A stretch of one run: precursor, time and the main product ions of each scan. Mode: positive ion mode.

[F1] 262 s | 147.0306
123.9643 [100.0]
124.0149 [73.3]
64.9276 [18.7]
84.9598 [18.5]
97.0075 [17.5]
88.9526 [15.5]
142.0254 [13.8]
122.0195 [10.9]
123.0228 [10.2]
92.0181 [5.4]
147.0311 [4.6]
102.9704 [4.4]

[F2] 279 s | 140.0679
140.0681 [100.0]
56.9652 [70.2]
74.0966 [63.2]
116.9650 [15.3]
114.0890 [7.1]
116.9722 [6.4]
116.0020 [2.8]
100.0243 [2.7]
97.9913 [2.6]

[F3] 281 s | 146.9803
123.9642 [100.0]
124.0148 [70.4]
84.9597 [22.3]
64.9276 [17.5]
88.9526 [15.6]
97.0074 [13.5]
142.0256 [10.7]
122.0190 [10.3]
105.9537 [9.0]
146.9805 [5.3]
123.0228 [4.3]
83.0126 [4.2]
92.0180 [3.9]
56.9652 [3.4]

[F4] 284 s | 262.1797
262.1797 [100.0]
90.9766 [21.8]
58.0656 [19.7]
84.9597 [5.5]
198.9132 [4.3]
61.9743 [2.9]
55.9354 [2.7]

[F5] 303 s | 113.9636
71.0293 [100.0]
80.0345 [31.0]
72.9373 [28.8]
90.9476 [17.9]
96.0808 [13.4]
91.0011 [7.0]
108.9582 [6.7]
91.0571 [5.8]
113.9638 [4.3]
90.0007 [4.1]
100.0244 [3.9]
72.0811 [3.4]
99.0060 [3.2]

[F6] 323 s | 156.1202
105.0730 [100.0]
113.9636 [26.2]
133.1041 [24.3]
72.9374 [19.8]
115.9640 [19.5]
131.9740 [17.2]
77.0418 [14.2]
56.9652 [13.3]
133.9750 [12.5]
90.9476 [9.4]
93.0367 [9.2]
53.9395 [6.8]
144.9664 [6.2]
121.0677 [5.2]

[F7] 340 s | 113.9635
71.0293 [100.0]
80.0345 [39.5]
72.9373 [33.9]
90.9476 [24.5]
108.9581 [10.5]
91.0007 [8.7]
96.0807 [8.2]
99.0060 [6.0]
113.9636 [6.0]
100.0243 [4.2]
90.0007 [3.9]
100.0060 [3.8]
62.0243 [3.7]
91.0572 [3.0]

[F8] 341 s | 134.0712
134.0710 [100.0]
90.0006 [58.3]
99.0059 [50.3]
91.0005 [26.0]
71.0294 [20.3]
119.9566 [15.0]
100.0056 [7.6]
80.0342 [6.2]
98.0072 [5.8]
121.9570 [5.0]
105.0720 [3.8]
129.8389 [3.8]
87.1232 [3.2]

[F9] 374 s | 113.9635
71.0293 [100.0]
80.0345 [35.9]
72.9374 [21.2]
90.9476 [13.1]
91.0009 [9.7]
90.0007 [5.9]
100.0243 [5.4]
99.0059 [5.4]
96.0807 [5.0]
108.9584 [4.3]
100.0058 [4.0]
113.9634 [3.4]
95.0603 [3.0]

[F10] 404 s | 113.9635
71.0293 [100.0]
80.0345 [35.4]
72.9373 [14.3]
91.0010 [11.8]
90.9476 [7.8]
99.0060 [7.4]
90.0007 [6.5]
100.0057 [6.3]
96.0806 [5.0]
95.0605 [4.5]
100.0243 [4.2]

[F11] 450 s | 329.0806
283.0478 [100.0]
239.0587 [74.7]
237.9081 [40.9]
265.0384 [33.1]
257.0695 [32.3]
265.9045 [23.2]
90.9764 [9.8]
135.0332 [9.0]
197.0118 [7.0]
185.1072 [5.5]
219.8966 [5.3]
153.0436 [5.3]
127.8707 [4.6]

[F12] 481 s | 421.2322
421.2323 [100.0]
146.9817 [35.8]
321.1434 [28.1]
339.2203 [19.0]
86.0965 [12.3]
221.0545 [9.7]
340.2225 [8.8]
321.2036 [6.8]
203.0443 [5.9]
163.0153 [4.6]
124.9999 [3.4]
184.0725 [3.3]
313.2042 [2.9]
322.1465 [1.7]

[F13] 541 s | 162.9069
122.0713 [100.0]
136.0869 [88.8]
95.0605 [71.8]
117.9801 [65.6]
114.8511 [55.0]
57.0714 [46.8]

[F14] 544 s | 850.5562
184.0732 [100.0]
146.9818 [59.2]
86.0965 [44.1]
782.5636 [7.9]
599.5052 [6.9]
465.2936 [4.8]
125.0002 [4.8]
81.0701 [4.6]
465.7492 [3.9]
632.6107 [3.8]
95.0852 [3.6]
384.9580 [3.6]
109.1010 [3.5]
224.8868 [3.2]

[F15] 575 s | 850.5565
184.0732 [100.0]
146.9816 [21.8]
86.0964 [20.8]

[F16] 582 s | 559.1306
559.1302 [100.0]
91.0574 [23.6]
359.0650 [22.8]
301.0561 [8.0]
225.0604 [7.1]
287.0078 [6.3]
224.0642 [6.2]
288.0034 [6.0]
303.0545 [5.6]
226.0429 [5.6]
93.0541 [5.5]
357.0706 [5.4]
375.0993 [5.3]
155.8321 [4.6]

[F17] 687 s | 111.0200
70.0653 [100.0]
97.0097 [56.8]
88.0044 [49.7]
98.9882 [25.4]
60.8895 [21.6]

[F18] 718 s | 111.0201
70.0655 [100.0]
97.0096 [97.4]
88.0043 [72.2]
98.0072 [19.4]
103.9181 [15.1]
77.9048 [14.5]

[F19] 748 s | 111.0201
70.0654 [100.0]
97.0095 [76.1]
88.0043 [50.9]
98.0073 [18.7]

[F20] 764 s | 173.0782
173.0786 [100.0]
144.0793 [3.3]
105.9850 [3.2]
80.9771 [2.8]

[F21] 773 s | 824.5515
184.0733 [100.0]
86.0964 [26.6]
162.9559 [18.0]
124.9997 [4.5]
765.4740 [3.4]

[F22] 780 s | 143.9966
79.0180 [100.0]
88.0231 [62.1]
121.9660 [14.5]
56.9652 [12.7]
70.0128 [12.1]
84.9597 [10.5]

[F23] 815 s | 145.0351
84.9598 [100.0]
122.0192 [56.4]
102.9702 [31.9]
120.9807 [20.2]
121.9660 [12.4]
97.0076 [5.8]
56.9652 [4.4]

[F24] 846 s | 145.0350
84.9597 [100.0]
122.0191 [63.9]
121.9661 [32.3]
102.9702 [30.7]
120.9807 [22.0]
97.0075 [5.9]
62.9294 [5.8]
56.9652 [4.6]

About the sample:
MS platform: Q Exactive
Study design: NIST SRM-1950 human plasma reference material was extracted with 80% ethanol and run on five different C18 UHPLC columns with a Q-Exactive. The design compares column chemistry and particle size across a serial dilution series.
Run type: pooled QC
Method: Luna 1.6 um C18 Polar
Project: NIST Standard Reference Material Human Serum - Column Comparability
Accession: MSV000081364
